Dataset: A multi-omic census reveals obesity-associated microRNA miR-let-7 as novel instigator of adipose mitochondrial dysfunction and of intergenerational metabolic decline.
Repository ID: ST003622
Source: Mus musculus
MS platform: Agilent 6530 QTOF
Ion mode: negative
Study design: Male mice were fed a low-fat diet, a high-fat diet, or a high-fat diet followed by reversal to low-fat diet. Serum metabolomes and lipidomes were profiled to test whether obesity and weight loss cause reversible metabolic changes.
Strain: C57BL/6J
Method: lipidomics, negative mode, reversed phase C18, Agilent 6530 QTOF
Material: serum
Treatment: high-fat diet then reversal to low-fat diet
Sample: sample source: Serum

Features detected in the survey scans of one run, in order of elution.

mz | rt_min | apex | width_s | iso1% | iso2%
507.213 | 2.82 | 1.2e3 | 5 | - | -
655.243 | 2.83 | 1.4e3 | 7 | - | -
668.396 | 2.83 | 1.4e3 | 5 | - | -
371.221 | 2.83 | 1.3e3 | 4 | - | -
239.087 | 2.83 | 1.2e3 | 3 | - | -
684.234 | 2.83 | 1.2e3 | 10 | - | -
433.331 | 2.83 | 1.2e3 | 9 | - | -
851.465 | 2.84 | 1.3e3 | 5 | 68 | -
625.226 | 2.85 | 1.4e3 | 4 | - | -
319.231 | 2.85 | 1.3e3 | 13 | - | -
415.305 | 2.86 | 2.1e3 | 18 | 39 | -
225.013 | 2.86 | 1.3e3 | 4 | - | -
325.185 | 2.86 | 1.3e3 | 8 | - | -
277.193 | 2.86 | 1.8e3 | 2 | - | -
729.457 | 2.86 | 1.3e3 | 9 | 69 | -
490.281 | 2.87 | 2.2e3 | 31 | - | -
138.020 | 2.87 | 1.4e3 | 13 | - | -
668.410 | 2.87 | 1.3e3 | 4 | - | -
253.033 | 2.87 | 1.3e3 | 6 | - | -
217.121 | 2.88 | 1.7e3 | 5 | - | -
171.134 | 2.88 | 1.2e3 | 22 | - | -
493.335 | 2.89 | 3.1e3 | 5 | 41 | -
479.373 | 2.89 | 2.6e3 | 5 | - | -
480.375 | 2.89 | 1.4e3 | 5 | - | -
234.975 | 2.89 | 1.3e3 | 20 | - | -
266.150 | 2.89 | 1.2e3 | 8 | - | -
417.224 | 2.89 | 1.2e3 | 4 | - | -
373.011 | 2.90 | 1.3e3 | 12 | - | -
636.424 | 2.91 | 1.9e3 | 6 | - | -
422.141 | 2.91 | 1.7e3 | 8 | - | -
203.031 | 2.91 | 1.1e3 | 4 | - | -
545.014 | 2.92 | 2.5e3 | 10 | - | -
374.992 | 2.92 | 1.6e3 | 24 | - | -
195.081 | 2.92 | 1.2e3 | 9 | - | -
283.034 | 2.93 | 1.4e3 | 10 | - | -
101.934 | 2.93 | 1.2e3 | 7 | - | -
621.003 | 2.93 | 1.2e3 | 7 | - | -
101.002 | 2.94 | 1.9e3 | 22 | - | -
508.355 | 2.94 | 1.7e3 | 7 | - | -
358.995 | 2.94 | 1.3e3 | 13 | - | -
146.974 | 2.94 | 1.2e3 | 3 | - | -
574.411 | 2.94 | 1.2e3 | 5 | - | -
233.030 | 2.95 | 1.4e3 | 4 | - | -
499.172 | 2.95 | 3.2e3 | 8 | 30 | -
551.031 | 2.95 | 2.1e3 | 8 | - | -
627.018 | 2.95 | 2.0e3 | 8 | - | -
202.031 | 2.95 | 1.2e3 | 5 | - | -
709.022 | 2.95 | 1.2e3 | 8 | - | -
291.008 | 2.96 | 1.7e3 | 12 | - | -
277.184 | 2.97 | 2.1e3 | 6 | - | -
576.426 | 2.97 | 1.8e3 | 8 | - | -
688.420 | 2.98 | 1.2e3 | 7 | - | -
225.006 | 2.99 | 1.7e3 | 13 | - | -
747.251 | 2.99 | 1.6e3 | 11 | - | -
741.233 | 3.00 | 2.1e3 | 10 | - | -
685.434 | 3.00 | 2.1e3 | 6 | 55 | -
639.453 | 3.00 | 2.1e3 | 7 | 47 | -
557.453 | 3.00 | 2.1e3 | 6 | 44 | -
321.002 | 3.00 | 1.2e3 | 29 | - | -
340.125 | 3.00 | 1.9e3 | 20 | - | -
767.442 | 3.00 | 1.6e3 | 7 | 46 | 59
377.097 | 3.00 | 1.4e3 | 8 | - | -
643.233 | 3.00 | 1.2e3 | 9 | - | -
398.237 | 3.00 | 1.2e3 | 4 | - | -
803.499 | 3.00 | 1.2e3 | 7 | 57 | -
381.235 | 3.00 | 1.1e3 | 7 | - | -
578.231 | 3.01 | 2.6e3 | 7 | - | -
531.252 | 3.01 | 1.8e3 | 7 | - | -
689.464 | 3.01 | 1.7e3 | 5 | - | -
721.453 | 3.01 | 1.4e3 | 6 | - | -
715.441 | 3.01 | 1.3e3 | 9 | - | -
849.440 | 3.01 | 1.3e3 | 6 | - | -
559.205 | 3.01 | 1.2e3 | 6 | - | -
400.146 | 3.02 | 3.3e3 | 30 | - | -
631.430 | 3.02 | 2.3e3 | 5 | 48 | 41
422.218 | 3.02 | 2.2e3 | 5 | - | -
155.001 | 3.02 | 2.2e3 | 22 | - | -
607.462 | 3.02 | 2.2e3 | 4 | - | -
493.253 | 3.02 | 2.1e3 | 6 | - | -
555.215 | 3.02 | 1.7e3 | 8 | - | -
430.157 | 3.02 | 1.6e3 | 27 | - | -
477.199 | 3.02 | 1.5e3 | 7 | - | -
378.097 | 3.02 | 1.5e3 | 4 | - | -
511.200 | 3.02 | 1.2e3 | 7 | - | -
480.250 | 3.02 | 1.1e3 | 4 | - | -
449.249 | 3.03 | 2.8e3 | 7 | 26 | -
597.362 | 3.03 | 2.4e3 | 6 | 38 | -
253.034 | 3.03 | 2.0e3 | 3 | - | -
1133.671 | 3.03 | 2.0e3 | 5 | 65 | -
401.136 | 3.03 | 2.0e3 | 20 | - | -
713.437 | 3.03 | 1.9e3 | 7 | - | -
487.228 | 3.03 | 1.8e3 | 10 | - | -
352.218 | 3.03 | 1.7e3 | 10 | - | -
335.034 | 3.03 | 1.5e3 | 15 | - | -
1139.689 | 3.03 | 1.5e3 | 5 | 71 | -
1089.896 | 3.03 | 1.4e3 | 4 | 81 | -
118.970 | 3.03 | 1.3e3 | 24 | - | -
1171.900 | 3.03 | 1.3e3 | 4 | 71 | -
618.452 | 3.03 | 1.3e3 | 4 | - | -
931.435 | 3.03 | 1.3e3 | 6 | - | -
1215.674 | 3.03 | 1.2e3 | 6 | 65 | -
571.208 | 3.03 | 1.2e3 | 7 | - | -
618.345 | 3.03 | 1.1e3 | 6 | - | -
197.963 | 3.04 | 2.7e3 | 14 | - | -
1057.684 | 3.04 | 2.5e3 | 5 | 67 | -
395.202 | 3.04 | 2.1e3 | 7 | - | -
405.223 | 3.04 | 2.0e3 | 10 | - | -
675.461 | 3.04 | 1.9e3 | 5 | 68 | -
1247.886 | 3.04 | 1.8e3 | 4 | 64 | -
146.970 | 3.04 | 1.6e3 | 3 | - | -
403.122 | 3.04 | 1.6e3 | 7 | - | -
473.273 | 3.04 | 1.5e3 | 6 | - | -
417.223 | 3.04 | 1.5e3 | 4 | - | -
549.427 | 3.04 | 1.5e3 | 6 | - | -
1165.885 | 3.04 | 1.4e3 | 3 | - | -
1045.649 | 3.04 | 1.3e3 | 4 | - | -
669.432 | 3.04 | 1.2e3 | 7 | - | -
795.444 | 3.04 | 1.2e3 | 5 | - | -
758.475 | 3.04 | 1.2e3 | 10 | - | -
805.655 | 3.04 | 1.1e3 | 3 | - | -
1019.456 | 3.04 | 1.1e3 | 7 | - | -
517.217 | 3.05 | 2.7e3 | 6 | 36 | -
937.454 | 3.05 | 2.5e3 | 6 | 52 | -
943.470 | 3.05 | 2.0e3 | 6 | 50 | -
375.181 | 3.05 | 1.8e3 | 15 | - | -
319.240 | 3.05 | 1.7e3 | 6 | - | -
735.466 | 3.05 | 1.6e3 | 8 | - | -
653.214 | 3.05 | 1.3e3 | 9 | - | -
455.107 | 3.05 | 1.3e3 | 8 | - | -
203.032 | 3.05 | 1.1e3 | 8 | - | -
584.249 | 3.05 | 3.2e3 | 9 | 27 | -
454.118 | 3.05 | 2.4e3 | 7 | - | -
422.133 | 3.05 | 2.3e3 | 19 | - | -
1647.989 | 3.05 | 1.8e3 | 16 | - | -
757.462 | 3.05 | 1.5e3 | 6 | - | -
355.202 | 3.05 | 1.4e3 | 5 | - | -
599.222 | 3.05 | 1.3e3 | 8 | - | -
378.102 | 3.05 | 1.2e3 | 5 | - | -
341.262 | 3.05 | 1.2e3 | 5 | - | -
497.234 | 3.05 | 1.2e3 | 3 | - | -
276.992 | 3.06 | 2.8e3 | 122 | - | -
479.253 | 3.06 | 2.8e3 | 6 | - | -
750.533 | 3.06 | 2.4e3 | 4 | 64 | -
520.910 | 3.06 | 1.8e3 | 4 | - | -
283.038 | 3.06 | 1.5e3 | 5 | - | -
792.861 | 3.06 | 1.5e3 | 3 | - | -
983.011 | 3.06 | 1.4e3 | 14 | - | -
637.214 | 3.06 | 1.2e3 | 7 | - | -
202.036 | 3.06 | 1.2e3 | 11 | - | -
447.345 | 3.07 | 1.8e3 | 5 | - | -
665.469 | 3.07 | 1.7e3 | 4 | - | -
499.188 | 3.07 | 1.2e3 | 4 | - | -
224.025 | 3.08 | 2.9e3 | 148 | - | -
583.466 | 3.08 | 2.2e3 | 4 | 44 | -
569.234 | 3.08 | 1.3e3 | 10 | - | -
323.220 | 3.09 | 2.8e3 | 10 | - | -
469.256 | 3.09 | 2.5e3 | 2 | 33 | -
221.003 | 3.09 | 1.3e3 | 7 | - | -
456.994 | 3.09 | 1.2e3 | 8 | - | -
509.330 | 3.10 | 2.4e3 | 5 | - | -
823.237 | 3.10 | 1.6e3 | 6 | - | -
737.501 | 3.10 | 1.2e3 | 7 | - | -
242.175 | 3.10 | 2.2e3 | 5 | - | -
311.171 | 3.10 | 1.3e3 | 10 | - | -
417.319 | 3.11 | 3.0e3 | 8 | - | -
538.999 | 3.11 | 1.3e3 | 5 | - | -
655.425 | 3.11 | 1.2e3 | 14 | - | -
469.261 | 3.12 | 1.7e3 | 6 | - | -
499.171 | 3.13 | 2.0e3 | 3 | - | -
627.018 | 3.13 | 1.9e3 | 5 | - | -
217.122 | 3.13 | 1.7e3 | 16 | - | -
418.322 | 3.13 | 1.4e3 | 8 | - | -
209.004 | 3.13 | 1.4e3 | 25 | - | -
475.208 | 3.13 | 1.4e3 | 3 | - | -
633.034 | 3.13 | 1.2e3 | 4 | - | -
620.999 | 3.13 | 1.2e3 | 5 | - | -
551.032 | 3.14 | 2.1e3 | 6 | - | -
620.449 | 3.14 | 1.9e3 | 6 | - | -
759.493 | 3.14 | 1.6e3 | 5 | - | -
619.393 | 3.14 | 1.5e3 | 8 | - | -
373.010 | 3.14 | 1.3e3 | 6 | - | -
545.014 | 3.15 | 2.4e3 | 7 | - | -
239.094 | 3.15 | 2.2e3 | 17 | - | -
233.028 | 3.15 | 1.2e3 | 4 | - | -
223.141 | 3.15 | 1.4e3 | 7 | - | -
325.182 | 3.15 | 1.2e3 | 16 | - | -
358.996 | 3.16 | 1.7e3 | 35 | - | -
441.255 | 3.16 | 1.5e3 | 2 | - | -
203.028 | 3.16 | 1.2e3 | 8 | - | -
493.253 | 3.17 | 2.6e3 | 4 | 33 | -
576.428 | 3.17 | 1.9e3 | 7 | 54 | -
805.482 | 3.17 | 1.3e3 | 3 | - | -
797.489 | 3.17 | 1.1e3 | 2 | - | -
431.238 | 3.18 | 2.6e3 | 8 | - | -
513.246 | 3.18 | 1.8e3 | 3 | - | -
633.482 | 3.19 | 3.0e3 | 4 | 59 | -
715.484 | 3.19 | 2.2e3 | 4 | - | -
914.504 | 3.19 | 2.2e3 | 7 | - | -
513.238 | 3.19 | 1.2e3 | 3 | - | -
546.419 | 3.19 | 2.6e3 | 7 | 45 | -
776.541 | 3.19 | 1.7e3 | 6 | - | -
1055.735 | 3.19 | 1.5e3 | 6 | - | -
1217.735 | 3.19 | 1.4e3 | 6 | 79 | -
345.261 | 3.19 | 1.4e3 | 8 | - | -
1212.719 | 3.19 | 1.4e3 | 6 | - | -
523.248 | 3.19 | 1.2e3 | 9 | - | -
847.470 | 3.19 | 1.1e3 | 4 | 66 | -
475.265 | 3.20 | 3.2e3 | 8 | 31 | -
623.378 | 3.20 | 3.1e3 | 7 | 38 | -
116.972 | 3.20 | 3.1e3 | 13 | - | -
448.235 | 3.20 | 3.0e3 | 4 | - | -
495.368 | 3.20 | 2.6e3 | 7 | 35 | -
780.542 | 3.20 | 2.5e3 | 6 | 62 | -
604.247 | 3.20 | 2.4e3 | 9 | - | -
375.181 | 3.20 | 1.6e3 | 9 | - | -
704.386 | 3.20 | 1.4e3 | 6 | - | -
443.244 | 3.20 | 1.4e3 | 7 | - | -
319.229 | 3.20 | 1.2e3 | 12 | - | -
506.271 | 3.20 | 1.2e3 | 7 | - | -
901.476 | 3.20 | 1.1e3 | 4 | - | -
1137.734 | 3.20 | 1.1e3 | 5 | - | -
581.229 | 3.21 | 2.5e3 | 7 | - | -
727.494 | 3.21 | 2.2e3 | 6 | 65 | -
1269.946 | 3.21 | 1.8e3 | 4 | 75 | -
949.730 | 3.21 | 1.5e3 | 4 | 49 | -
1275.964 | 3.21 | 1.4e3 | 5 | 104 | 59
585.215 | 3.21 | 1.3e3 | 4 | - | -
1433.951 | 3.21 | 1.3e3 | 5 | 75 | -
759.455 | 3.21 | 1.3e3 | 5 | - | -
317.228 | 3.21 | 1.2e3 | 3 | - | -
1358.968 | 3.21 | 1.2e3 | 5 | - | -
1123.698 | 3.21 | 1.1e3 | 5 | 62 | -
807.452 | 3.21 | 1.1e3 | 5 | - | -
543.232 | 3.22 | 2.9e3 | 7 | 36 | 33
601.458 | 3.22 | 2.7e3 | 5 | - | -
670.485 | 3.22 | 2.3e3 | 5 | - | -
1211.717 | 3.22 | 2.1e3 | 5 | - | -
1193.961 | 3.22 | 1.9e3 | 5 | 91 | 38
644.363 | 3.22 | 1.8e3 | 5 | 53 | -
883.705 | 3.22 | 1.8e3 | 5 | 67 | -
463.222 | 3.22 | 1.8e3 | 4 | - | -
277.187 | 3.22 | 1.8e3 | 34 | - | -
721.460 | 3.22 | 1.6e3 | 7 | 50 | -
645.485 | 3.22 | 1.6e3 | 5 | - | -
775.490 | 3.22 | 1.3e3 | 8 | - | -
597.231 | 3.22 | 1.2e3 | 6 | - | -
990.488 | 3.22 | 1.2e3 | 8 | - | -
819.474 | 3.22 | 1.2e3 | 5 | - | -
530.243 | 3.22 | 1.2e3 | 6 | - | -
643.441 | 3.22 | 1.1e3 | 3 | - | -
294.180 | 3.22 | 1.1e3 | 56 | - | -
527.502 | 3.22 | 1.1e3 | 5 | - | -
1135.731 | 3.23 | 3.4e3 | 6 | 60 | -
1351.949 | 3.23 | 2.4e3 | 5 | 81 | 49
765.467 | 3.23 | 2.0e3 | 6 | 54 | -
155.005 | 3.23 | 1.8e3 | 4 | - | -
725.449 | 3.23 | 1.5e3 | 4 | - | -
705.376 | 3.23 | 1.2e3 | 5 | - | -
603.449 | 3.23 | 1.2e3 | 6 | - | -
587.249 | 3.23 | 1.2e3 | 5 | - | -
503.215 | 3.24 | 2.6e3 | 7 | - | -
557.269 | 3.24 | 2.1e3 | 8 | - | -
609.483 | 3.24 | 2.0e3 | 4 | 51 | -
833.503 | 3.24 | 1.8e3 | 7 | - | -
1357.964 | 3.24 | 1.5e3 | 4 | - | -
809.495 | 3.24 | 1.4e3 | 6 | - | -
827.488 | 3.24 | 1.2e3 | 6 | - | -
388.259 | 3.24 | 1.2e3 | 6 | - | -
803.464 | 3.24 | 1.2e3 | 6 | - | -
773.485 | 3.24 | 1.1e3 | 4 | - | -
146.970 | 3.24 | 1.1e3 | 7 | - | -
505.270 | 3.24 | 2.8e3 | 8 | - | -
989.485 | 3.24 | 2.1e3 | 8 | - | -
461.357 | 3.24 | 1.8e3 | 6 | - | -
462.232 | 3.24 | 1.8e3 | 7 | - | -
253.031 | 3.24 | 1.7e3 | 18 | - | -
995.502 | 3.24 | 1.6e3 | 9 | - | -
625.238 | 3.24 | 1.5e3 | 8 | - | -
585.222 | 3.24 | 1.3e3 | 4 | - | -
679.228 | 3.24 | 1.2e3 | 8 | - | -
692.266 | 3.25 | 1.3e3 | 11 | - | -
619.410 | 3.25 | 1.2e3 | 10 | - | -
610.264 | 3.26 | 3.2e3 | 9 | - | -
647.418 | 3.26 | 1.7e3 | 10 | 65 | -
597.386 | 3.27 | 1.9e3 | 10 | 51 | -
849.249 | 3.27 | 1.4e3 | 7 | - | -
449.360 | 3.27 | 1.4e3 | 13 | - | -
1071.485 | 3.27 | 1.3e3 | 9 | - | -
642.476 | 3.27 | 1.3e3 | 3 | - | -
691.264 | 3.28 | 3.4e3 | 10 | - | -
767.249 | 3.28 | 2.0e3 | 11 | 37 | -
513.242 | 3.28 | 1.6e3 | 6 | - | -
806.553 | 3.28 | 1.1e3 | 5 | - | -
113.073 | 3.29 | 1.8e3 | 7 | - | -
773.266 | 3.29 | 1.6e3 | 7 | 40 | -
155.001 | 3.29 | 1.5e3 | 4 | - | -
283.032 | 3.30 | 1.7e3 | 7 | - | -
352.210 | 3.30 | 1.1e3 | 3 | - | -
764.767 | 3.31 | 2.2e3 | 5 | - | -
306.027 | 3.31 | 2.0e3 | 25 | - | -
441.254 | 3.31 | 1.2e3 | 4 | - | -
335.035 | 3.32 | 1.4e3 | 7 | - | -
437.269 | 3.33 | 2.0e3 | 6 | 43 | -
632.453 | 3.33 | 1.6e3 | 9 | 58 | -
415.306 | 3.34 | 1.7e3 | 30 | - | -
536.386 | 3.34 | 1.7e3 | 5 | - | -
635.472 | 3.34 | 1.6e3 | 8 | - | -
423.147 | 3.34 | 1.3e3 | 2 | - | -
544.383 | 3.34 | 2.2e3 | 6 | 40 | -
731.472 | 3.34 | 1.4e3 | 7 | 63 | -
417.315 | 3.34 | 1.1e3 | 8 | - | -
397.227 | 3.35 | 1.5e3 | 40 | - | -
790.563 | 3.35 | 1.4e3 | 5 | - | -
607.422 | 3.36 | 2.3e3 | 3 | 50 | -
642.443 | 3.36 | 2.1e3 | 6 | - | -
223.140 | 3.36 | 1.5e3 | 10 | - | -
537.380 | 3.36 | 1.5e3 | 5 | - | -
195.084 | 3.36 | 1.3e3 | 14 | - | -
422.143 | 3.37 | 1.6e3 | 19 | - | -
233.028 | 3.37 | 1.5e3 | 21 | - | -
433.253 | 3.37 | 1.3e3 | 11 | - | -
284.266 | 3.38 | 2.3e3 | 8 | - | -
672.448 | 3.38 | 2.1e3 | 8 | - | -
495.268 | 3.38 | 1.9e3 | 5 | 33 | -
351.251 | 3.39 | 2.8e3 | 9 | - | -
499.172 | 3.39 | 2.6e3 | 3 | 28 | -
671.450 | 3.39 | 2.3e3 | 6 | - | -
642.437 | 3.39 | 2.0e3 | 7 | 59 | 31
747.467 | 3.39 | 1.5e3 | 10 | - | -
239.096 | 3.40 | 2.2e3 | 9 | - | -
225.008 | 3.40 | 1.7e3 | 19 | - | -
446.202 | 3.42 | 3.1e3 | 7 | - | -
305.235 | 3.42 | 1.9e3 | 3 | - | -
267.230 | 3.42 | 1.4e3 | 5 | - | -
397.230 | 3.43 | 1.3e3 | 4 | - | -
338.236 | 3.43 | 1.2e3 | 20 | - | -
638.439 | 3.44 | 2.3e3 | 7 | 50 | -
181.071 | 3.44 | 1.4e3 | 44 | - | -
202.034 | 3.44 | 1.1e3 | 7 | - | -
403.120 | 3.44 | 1.1e3 | 15 | - | -
614.445 | 3.44 | 1.5e3 | 11 | - | -
499.174 | 3.45 | 2.5e3 | 11 | - | -
255.364 | 3.45 | 1.4e3 | 3 | - | -
269.090 | 3.45 | 1.1e3 | 16 | - | -
283.035 | 3.46 | 1.4e3 | 7 | - | -
138.020 | 3.46 | 1.4e3 | 44 | - | -
335.034 | 3.46 | 1.2e3 | 5 | - | -
471.272 | 3.47 | 1.3e3 | 8 | - | -
1002.520 | 3.47 | 1.3e3 | 6 | - | -
621.435 | 3.47 | 1.1e3 | 8 | - | -
130.944 | 3.48 | 1.4e3 | 36 | - | -
475.209 | 3.48 | 1.2e3 | 6 | - | -
146.973 | 3.48 | 1.1e3 | 25 | - | -
253.033 | 3.48 | 1.2e3 | 14 | - | -
239.096 | 3.49 | 2.3e3 | 12 | - | -
664.454 | 3.49 | 1.7e3 | 7 | 46 | -
423.150 | 3.51 | 1.2e3 | 4 | - | -
284.268 | 3.52 | 2.1e3 | 7 | - | -
255.361 | 3.52 | 1.3e3 | 3 | - | -
203.028 | 3.52 | 1.2e3 | 23 | - | -
407.315 | 3.52 | 1.1e3 | 4 | - | -
703.444 | 3.53 | 1.6e3 | 9 | - | -
820.463 | 3.54 | 1.3e3 | 7 | 62 | -
620.999 | 3.55 | 1.4e3 | 19 | - | -
659.432 | 3.56 | 2.0e3 | 9 | - | -
738.457 | 3.56 | 1.6e3 | 9 | 55 | -
710.426 | 3.56 | 1.4e3 | 7 | 71 | -
377.267 | 3.57 | 1.7e3 | 5 | - | -
849.572 | 3.57 | 1.3e3 | 5 | - | -
627.424 | 3.58 | 2.2e3 | 6 | - | -
639.409 | 3.58 | 1.5e3 | 4 | - | -
588.451 | 3.58 | 1.9e3 | 10 | - | -
628.453 | 3.58 | 1.7e3 | 10 | - | -
285.184 | 3.58 | 1.1e3 | 6 | - | -
978.521 | 3.59 | 1.3e3 | 5 | 49 | -
419.237 | 3.60 | 1.6e3 | 4 | - | -
305.221 | 3.60 | 1.6e3 | 6 | - | -
648.478 | 3.60 | 1.4e3 | 5 | - | -
113.072 | 3.61 | 2.8e3 | 17 | - | -
233.030 | 3.62 | 1.4e3 | 2 | - | -
629.457 | 3.62 | 1.1e3 | 7 | - | -
155.001 | 3.63 | 1.6e3 | 18 | - | -
179.056 | 3.63 | 1.3e3 | 21 | - | -
701.482 | 3.65 | 2.2e3 | 7 | - | -
217.121 | 3.67 | 1.9e3 | 11 | - | -
439.280 | 3.67 | 1.1e3 | 6 | - | -
423.311 | 3.68 | 2.2e3 | 4 | 38 | -
359.000 | 3.68 | 1.4e3 | 8 | - | -
253.031 | 3.69 | 1.4e3 | 19 | - | -
792.543 | 3.70 | 1.8e3 | 5 | - | -
415.303 | 3.70 | 1.4e3 | 6 | - | -
203.031 | 3.70 | 1.2e3 | 18 | - | -
221.004 | 3.70 | 1.2e3 | 4 | - | -
381.239 | 3.71 | 2.4e3 | 5 | - | -
677.434 | 3.71 | 2.4e3 | 6 | 48 | -
602.460 | 3.71 | 1.4e3 | 3 | - | -
383.315 | 3.71 | 1.1e3 | 22 | - | -
389.289 | 3.72 | 2.4e3 | 10 | - | -
612.281 | 3.72 | 1.6e3 | 3 | - | -
425.285 | 3.72 | 1.5e3 | 5 | - | -
